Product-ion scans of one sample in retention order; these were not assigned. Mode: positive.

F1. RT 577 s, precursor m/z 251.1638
peak_mz: 131.0855,145.1012,173.1326,191.1430,219.1381,251.1658
Relative: 8,10,46,10,100,7

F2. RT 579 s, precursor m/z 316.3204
peak_mz: 85.1013,88.0757,102.0913,106.0863,134.0811,256.2633,298.2501,316.3213
Relative: 4,15,1,25,1,4,3,100

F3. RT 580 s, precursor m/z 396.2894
peak_mz: 81.0699,93.0698,94.0651,95.0491,95.0854,96.0807,105.0698,107.0854,108.0807,109.1011,119.0854,121.0647,121.1011,133.1011,136.0756,145.1010,147.1167,157.1011,171.1167,188.1068,269.1895,378.2787
Relative: 12,32,42,13,10,100,11,15,20,9,16,25,27,13,73,10,12,13,9,27,15,39

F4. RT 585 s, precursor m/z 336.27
peak_mz: 101.0232,129.0181,139.0025,143.0338,157.0131,185.0807,217.1071,259.1535
Relative: 5,100,5,36,4,84,17,6

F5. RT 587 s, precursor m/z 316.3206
peak_mz: 85.1013,88.0758,106.0863,298.3097,316.3229
Relative: 2,13,26,1,100

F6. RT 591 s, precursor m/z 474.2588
peak_mz: 120.9663,195.0031,311.2576,413.2064,431.2174,474.2599
Relative: 12,8,28,25,100,23

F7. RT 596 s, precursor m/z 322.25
peak_mz: 281.0505,283.0302,299.0614,322.2530
Relative: 9,14,97,100

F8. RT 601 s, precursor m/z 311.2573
peak_mz: 79.0545,81.0701,83.0857,93.0699,95.0856,97.0649,97.1012,107.0856,109.1012,111.0805,111.1169,121.1013,123.1168,125.0964,135.1169,137.1324,142.9388,149.1327,163.1483,219.2111,237.2215,311.2573
Relative: 6,22,22,11,20,5,15,10,9,3,5,17,5,2,14,3,3,7,3,3,4,100

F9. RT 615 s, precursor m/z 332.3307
peak_mz: 91.0542,240.2685,332.3307
Relative: 40,25,100

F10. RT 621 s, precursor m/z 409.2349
peak_mz: 81.0700,83.0856,93.0698,95.0855,97.1012,98.9841,107.0854,109.1011,121.1012,123.1169,135.1168,149.1325,155.0104,219.2108,237.2212,311.2573
Relative: 15,13,6,14,11,18,6,6,14,5,12,6,38,8,15,100

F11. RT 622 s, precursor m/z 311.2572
peak_mz: 79.0544,81.0700,83.0856,93.0698,95.0855,97.0649,97.1012,107.0855,109.1011,111.0802,111.1168,121.1013,123.1168,125.0962,135.1169,137.1325,149.1326,219.2102,237.1287,237.2220,279.1740,311.2568
Relative: 5,23,21,9,21,5,16,9,9,4,4,15,7,3,12,4,7,4,3,3,3,100

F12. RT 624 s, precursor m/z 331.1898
peak_mz: 121.1012,149.0598,149.0961,177.0911,191.1066,229.1588,271.1690,331.1868
Relative: 5,36,4,9,13,4,100,5

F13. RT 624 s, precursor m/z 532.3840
peak_mz: 87.0441,89.0597,93.0699,121.0648,133.0859,147.0804,149.0961,165.0910,177.1124,191.1067,209.1172,233.1899,277.2158,315.1798,321.2422,403.2326,447.3466,515.3580,532.3835
Relative: 11,100,4,40,74,14,5,32,22,4,16,30,43,5,12,33,7,29,5

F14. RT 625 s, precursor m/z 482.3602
peak_mz: 86.0965,104.1069,124.9998,184.0734,482.3606
Relative: 10,100,6,14,19

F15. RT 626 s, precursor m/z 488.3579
peak_mz: 87.0441,89.0597,93.0700,121.0648,133.0859,147.0805,165.0911,177.1123,209.1174,233.1900,271.1539,277.2158,315.1801,321.2428,359.2067,447.3474,471.3319
Relative: 8,100,7,62,79,17,53,23,18,30,7,43,6,7,84,9,43

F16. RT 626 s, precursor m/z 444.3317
peak_mz: 89.0597,93.0699,121.0648,133.0859,147.0804,165.0910,177.1123,209.1172,227.1271,233.1900,277.2157,315.1799,408.3636,427.3055
Relative: 54,5,55,44,7,40,8,17,4,15,16,100,5,30

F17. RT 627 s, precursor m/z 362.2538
peak_mz: 81.0700,83.0493,95.0855,97.0647,101.0597,109.1014,111.0440,115.0753,129.0183,129.0546,135.1168,143.0703,147.0653,153.1274,161.0809,185.1536,281.1740,295.1919,299.1847,313.2023,331.2112,344.3309
Relative: 6,13,6,10,20,5,100,40,7,46,24,51,13,40,54,27,15,6,7,9,15,6

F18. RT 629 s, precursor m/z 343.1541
peak_mz: 81.0700,95.0854,105.0335,109.1011,129.0545,163.0754,231.1382,241.1220,311.1638
Relative: 8,9,68,7,11,100,7,13,14

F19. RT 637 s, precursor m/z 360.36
peak_mz: 91.0543,268.2997,342.3166,360.3627
Relative: 33,20,2,100

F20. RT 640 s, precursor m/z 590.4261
peak_mz: 85.1012,87.0442,89.0597,93.0700,121.0648,131.0702,133.0859,135.0802,147.0807,149.0958,163.1118,165.0908,177.1124,191.1063,209.1168,247.2055,291.2311,309.2416,335.2575,447.2585,447.3469,573.4021
Relative: 21,13,100,5,26,5,71,8,11,10,5,18,22,4,6,21,39,5,8,8,7,15

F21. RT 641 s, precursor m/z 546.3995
peak_mz: 85.1013,87.0440,89.0597,93.0698,121.0648,133.0859,135.0806,147.0804,149.0961,163.1116,165.0910,177.1123,209.1171,247.2055,291.2313,335.2581,403.2324,447.3461,529.3732
Relative: 22,10,100,4,42,74,7,12,11,6,27,21,15,27,45,10,21,7,21

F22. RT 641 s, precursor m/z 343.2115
peak_mz: 111.0077,139.0026,157.0133,213.0758
Relative: 5,46,100,4

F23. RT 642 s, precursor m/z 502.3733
peak_mz: 85.1013,87.0441,89.0597,93.0699,121.0648,133.0859,135.0802,147.0805,149.0962,163.1114,165.0911,177.1123,209.1172,247.2055,271.1538,291.2313,335.2582,359.2065,447.3474,485.3472
Relative: 24,8,100,6,54,75,6,13,10,5,42,18,15,22,6,43,5,50,8,26

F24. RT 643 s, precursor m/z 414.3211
peak_mz: 85.1013,89.0597,93.0699,121.0648,133.0859,147.0804,165.0911,177.1123,183.1016,209.1172,247.2052,271.1537,291.2311,397.2952
Relative: 19,47,7,64,26,6,46,7,5,12,6,100,6,9

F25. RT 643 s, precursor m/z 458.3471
peak_mz: 85.1012,87.0440,89.0597,93.0699,121.0648,133.0859,135.0805,147.0805,149.0962,163.1121,165.0911,177.1122,209.1172,227.1277,247.2054,271.1545,291.2314,315.1799,441.3208,447.3457
Relative: 25,4,94,11,90,72,7,14,8,6,56,13,23,5,17,5,25,100,29,7

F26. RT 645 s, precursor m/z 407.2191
peak_mz: 79.0544,81.0700,83.0857,91.0543,93.0700,95.0855,98.9842,105.0699,107.0858,109.1012,119.0854,121.1013,123.1169,133.1014,135.1168,147.1170,155.0104,161.1326,173.0209,217.1952,235.2056,309.2418
Relative: 7,28,8,5,7,34,27,6,7,17,6,9,8,10,10,6,18,5,8,15,23,100

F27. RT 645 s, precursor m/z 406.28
peak_mz: 81.0699,129.0182,185.0808,239.2378,259.1544,370.3475
Relative: 5,100,92,5,27,9

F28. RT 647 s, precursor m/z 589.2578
peak_mz: 81.0701,96.0891,98.9841,155.0100,217.1962,218.2003,236.2095,310.2452,327.9016,589.2579
Relative: 5,11,5,6,4,5,7,100,4,17

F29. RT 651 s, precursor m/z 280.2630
peak_mz: 79.0543,81.0700,83.0856,93.0698,95.0856,97.1012,105.0700,107.0855,109.1012,114.0913,119.0857,121.1013,123.1169,133.1012,135.1167,137.1330,147.1172,161.1325,163.1485,245.2263,263.2367,280.2608
Relative: 16,94,54,22,100,43,17,20,72,16,25,30,33,36,22,15,24,26,16,69,70,48

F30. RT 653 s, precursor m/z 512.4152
peak_mz: 85.1013,89.0598,117.0911,133.0860,177.1123,257.2471,301.2730,327.2015,447.3479,495.3896
Relative: 18,100,5,57,17,7,4,9,7,15

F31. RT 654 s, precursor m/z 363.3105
peak_mz: 85.1013,89.0597,107.0703,133.0859,151.0965,177.1122,195.1227,363.3121
Relative: 16,100,6,37,5,7,21,6

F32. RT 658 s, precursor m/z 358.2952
peak_mz: 81.0701,83.0856,90.0549,95.0853,97.1012,109.1012,121.1014,290.2188,295.2610,326.2817,340.2924
Relative: 6,7,100,8,9,5,9,7,10,8,9

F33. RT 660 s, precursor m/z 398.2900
peak_mz: 85.1013,117.0546,121.0648,133.0647,149.0961,177.0910,255.1225
Relative: 14,100,8,6,13,13,39

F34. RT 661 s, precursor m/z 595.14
peak_mz: 91.0574,223.0646,225.0429,281.0510,283.0303,285.0086,299.0612,355.0704
Relative: 13,16,20,11,7,15,100,34

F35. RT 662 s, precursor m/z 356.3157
peak_mz: 81.0700,83.0857,95.0856,97.1013,109.1012,111.1170,121.1015,127.1118,135.1166,175.1486,177.1641,180.1743,193.1589,195.1749,211.1697,212.2010,226.1803,228.1961,303.2672,321.2789,324.2682,339.2895
Relative: 26,20,52,26,55,18,17,59,20,50,35,16,27,22,20,100,62,77,19,61,17,28

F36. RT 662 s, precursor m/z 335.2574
peak_mz: 81.0699,95.0857,107.0854,109.1012,119.0855,121.1010,123.1166,133.1012,135.1167,147.1169,149.1326,163.1116,175.1480,257.2255,275.2368,285.2571,303.2312
Relative: 7,7,7,13,4,6,5,6,10,7,5,8,5,6,29,6,100

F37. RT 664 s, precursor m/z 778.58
peak_mz: 86.0965,91.0574,167.0554,199.1813,213.1599,225.0437,227.1756,285.0093,299.0607,301.0586,326.2433,340.2612,355.0696,356.0698,357.0663,359.0294,361.0281,439.3285,453.3428,552.4112,566.4282,665.4980
Relative: 51,39,9,47,37,7,100,10,25,9,38,45,9,10,23,22,10,54,23,54,8,11

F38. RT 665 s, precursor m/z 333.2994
peak_mz: 83.0855,85.1013,87.0442,89.0598,107.0701,133.0858,151.0966
Relative: 5,27,10,100,9,15,58

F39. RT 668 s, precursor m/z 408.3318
peak_mz: 85.1013,89.0597,117.0546,133.0860,163.0965,195.1225,223.1177,363.3116
Relative: 8,27,100,7,7,9,15,6

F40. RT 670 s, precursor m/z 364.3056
peak_mz: 85.1012,87.0442,89.0598,103.0755,117.0546,179.0914
Relative: 6,8,6,7,100,18

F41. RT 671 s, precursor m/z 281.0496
peak_mz: 91.0571,107.0855,267.0001,281.0516
Relative: 23,12,100,82

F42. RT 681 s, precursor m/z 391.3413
peak_mz: 85.1013,87.0441,89.0597,133.0858,149.0233,151.0973,177.1117,195.1229
Relative: 17,8,100,33,11,6,9,20

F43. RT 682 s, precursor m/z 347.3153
peak_mz: 85.1013,89.0598,133.0856,151.0965
Relative: 14,100,17,26

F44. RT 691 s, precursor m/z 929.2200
peak_mz: 91.0573,167.0555,225.0426,226.0442,285.0089,286.0096,287.0063,288.0064,299.0596,300.0588,301.0589,355.0695,356.0708,357.0680,358.0681,359.0280,360.0294,361.0270,362.0260,430.0906,447.3465,929.2258
Relative: 73,20,18,8,25,18,24,7,36,22,23,29,31,37,21,20,20,29,17,11,7,100

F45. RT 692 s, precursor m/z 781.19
peak_mz: 91.0574,167.0553,223.0641,224.0651,225.0425,285.0082,286.0092,287.0062,299.0603,300.0611,301.0594,355.0694,356.0717,357.0681,358.0699,359.0287,360.0276,361.0247,362.0277,431.0886,432.0878,781.1886
Relative: 100,22,43,19,28,39,33,31,55,44,41,36,50,54,35,25,33,33,24,18,16,63

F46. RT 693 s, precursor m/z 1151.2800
peak_mz: 91.0574,93.0544,167.0555,225.0431,239.0945,285.0086,286.0079,287.0059,299.0601,300.0610,301.0588,302.0612,355.0696,356.0705,357.0688,358.0691,359.0285,360.0290,361.0274,362.0273,431.0871,1151.2789
Relative: 100,14,31,16,13,48,22,27,45,29,37,16,39,40,56,24,34,24,34,21,17,32

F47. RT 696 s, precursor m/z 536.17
peak_mz: 91.0573,149.0449,167.0554,223.0637,225.0430,239.0949,281.0503,283.0299,299.0611,344.9766,359.0286,415.0367,503.1072
Relative: 12,13,31,4,5,9,11,7,100,15,9,13,4

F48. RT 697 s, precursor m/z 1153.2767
peak_mz: 91.0574,91.9296,167.0549,227.0405,285.0085,286.0100,287.0077,288.0072,299.0621,301.0591,303.0564,355.0696,356.0715,357.0687,358.0685,359.0274,359.0674,360.0303,361.0273,363.0273,433.0876,1153.2820
Relative: 75,8,8,7,10,8,25,9,21,28,10,8,23,28,32,10,9,12,29,8,8,100

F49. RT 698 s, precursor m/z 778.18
peak_mz: 91.0574,149.0450,167.0555,223.0636,225.0429,227.0227,281.0518,285.0095,297.0818,299.0610,344.9759,355.0703,359.0292,371.0620,371.1043,400.9858,415.0365,418.9953,433.0461,489.0551
Relative: 70,13,26,37,43,5,10,28,5,100,39,54,32,5,6,10,63,65,4,58

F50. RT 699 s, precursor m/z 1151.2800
peak_mz: 91.0574,93.0543,167.0556,225.0423,285.0083,286.0092,287.0071,299.0608,300.0621,301.0587,355.0699,356.0709,357.0680,358.0685,359.0287,360.0290,361.0264,362.0260,373.1001,430.0892,431.0876,1151.2797
Relative: 100,14,26,18,37,23,29,42,31,35,46,39,50,24,32,26,42,15,12,11,18,28

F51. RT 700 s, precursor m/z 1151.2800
peak_mz: 91.0574,93.0542,149.0453,167.0556,225.0434,285.0086,286.0089,287.0070,299.0611,300.0621,301.0600,355.0705,356.0707,357.0682,358.0695,359.0282,360.0279,361.0264,362.0262,431.0870,432.0867,1151.2816
Relative: 100,12,13,31,20,47,22,37,50,28,34,47,41,60,23,39,29,47,24,17,13,37

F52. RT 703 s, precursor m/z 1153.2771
peak_mz: 91.0574,92.0568,163.8330,167.0554,225.0436,285.0093,286.0112,287.0081,288.0071,299.0611,300.0609,301.0585,303.0552,351.0379,355.0697,357.0694,358.0654,359.0639,360.0276,361.0260,362.0257,1153.2820
Relative: 47,7,6,12,10,10,7,11,7,9,8,9,7,5,12,26,22,8,7,21,7,100

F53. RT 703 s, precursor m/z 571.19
peak_mz: 91.0575,167.0552,223.0642,224.0641,225.0423,237.0791,238.0800,239.0762,240.0770,285.0071,286.0086,287.0067,288.0075,299.0601,300.0613,301.0590,302.0595,347.9744,356.0713,357.0679,358.0685,374.1020
Relative: 75,32,26,31,21,62,60,55,32,20,28,35,25,46,76,100,81,18,38,52,82,26

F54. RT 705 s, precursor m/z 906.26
peak_mz: 91.0574,149.0453,167.0554,221.0851,225.0430,227.0228,239.0953,268.9775,281.0509,285.0089,299.0609,341.0201,342.9972,344.9763,355.0700,359.0288,415.0346,418.9958,429.0890
Relative: 85,7,50,19,35,7,65,5,12,34,79,4,7,13,67,100,4,12,52

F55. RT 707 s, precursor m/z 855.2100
peak_mz: 91.0575,93.0539,149.0450,167.0567,225.0426,226.0426,227.0420,285.0098,286.0103,287.0060,299.0618,300.0609,301.0594,355.0701,356.0711,357.0686,358.0694,360.0293,361.0267,432.0883,790.1760,855.2079
Relative: 34,3,4,4,4,4,3,13,4,11,14,11,12,12,13,25,11,6,13,4,3,100

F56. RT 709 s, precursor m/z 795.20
peak_mz: 91.0574,93.0542,167.0553,237.0800,238.0811,239.0777,240.0779,287.0067,299.0620,300.0625,301.0601,302.0585,356.0696,357.0680,358.0705,359.0668,360.0299,361.0280,362.0281,363.0251,432.0878,795.2039
Relative: 27,3,3,13,7,11,3,9,4,9,12,8,7,11,9,3,3,10,7,3,4,100

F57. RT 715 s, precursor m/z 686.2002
peak_mz: 91.0574,149.0449,167.0556,221.0850,225.0432,226.0440,227.0411,239.0952,241.0921,285.0085,287.0064,299.0612,301.0594,355.0708,356.0705,357.0685,359.0287,360.0296,361.0271,429.0889,430.0891,431.0871
Relative: 100,15,43,12,34,11,12,32,15,22,14,21,12,21,15,24,68,35,75,19,14,44

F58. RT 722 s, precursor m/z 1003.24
peak_mz: 91.0574,93.0542,167.0559,225.0433,285.0091,286.0087,287.0071,288.0069,299.0613,300.0621,301.0589,302.0598,355.0706,356.0711,357.0688,358.0682,359.0287,360.0310,361.0265,362.0270,431.0878,1003.2451
Relative: 79,13,24,11,21,21,27,11,38,25,31,13,32,30,33,23,19,21,27,18,12,100

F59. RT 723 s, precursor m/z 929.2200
peak_mz: 91.0574,149.0445,167.0557,225.0431,285.0097,286.0107,287.0061,288.0076,299.0611,300.0613,301.0593,355.0692,356.0728,357.0666,358.0698,359.0282,359.0677,360.0283,361.0274,362.0279,385.1771,929.2252
Relative: 58,6,6,7,15,14,20,6,16,14,17,20,27,26,23,14,6,16,14,16,7,100

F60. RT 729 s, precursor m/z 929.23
peak_mz: 91.0574,93.0542,167.0556,225.0425,285.0088,286.0099,287.0076,299.0609,300.0617,301.0583,355.0697,356.0706,357.0688,358.0678,359.0290,360.0292,361.0272,362.0256,431.0898,432.0880,447.3468,929.2267
Relative: 51,11,14,5,12,12,15,14,11,15,14,19,33,16,6,12,26,14,10,6,12,100

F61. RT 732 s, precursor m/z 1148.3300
peak_mz: 91.0575,149.0454,167.0557,225.0439,239.0953,268.9778,285.0089,286.0091,287.0059,299.0612,300.0611,301.0570,355.0703,356.0716,357.0679,359.0288,360.0289,361.0259,371.1016,429.0891,430.0918,431.0882
Relative: 100,12,36,30,12,13,73,25,17,73,23,21,100,45,35,70,30,24,18,21,16,13

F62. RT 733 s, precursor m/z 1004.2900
peak_mz: 91.0574,93.0544,167.0556,285.0085,286.0122,287.0064,288.0070,299.0601,300.0609,301.0586,355.0716,356.0714,357.0693,358.0686,359.0279,359.0670,360.0299,361.0269,362.0289,363.0256,430.0900,431.0861
Relative: 100,20,37,31,23,38,16,35,32,41,24,27,62,27,26,28,22,44,23,20,17,16

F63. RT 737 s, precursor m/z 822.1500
peak_mz: 91.0574,149.0449,167.0559,221.0846,225.0431,239.0939,268.9786,285.0106,299.0612,344.9761,355.0705,359.0295,400.9870,415.0367,418.9975,419.9949,420.9920,460.9491,475.0042,489.0583,491.0548,563.0700
Relative: 94,22,47,5,8,20,5,32,51,20,100,6,7,27,73,6,18,8,14,29,6,7

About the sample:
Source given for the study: environmental samples
Instrument: Q Exactive
Preparation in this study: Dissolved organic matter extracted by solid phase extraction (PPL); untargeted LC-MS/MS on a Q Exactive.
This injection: setting: coral reef incubation experiment; material: coral reef dissolved organic matter (PPL extract); extract: solid phase extraction PPL
Project: Coral reef DOM - REACTOME Hawaii 2017
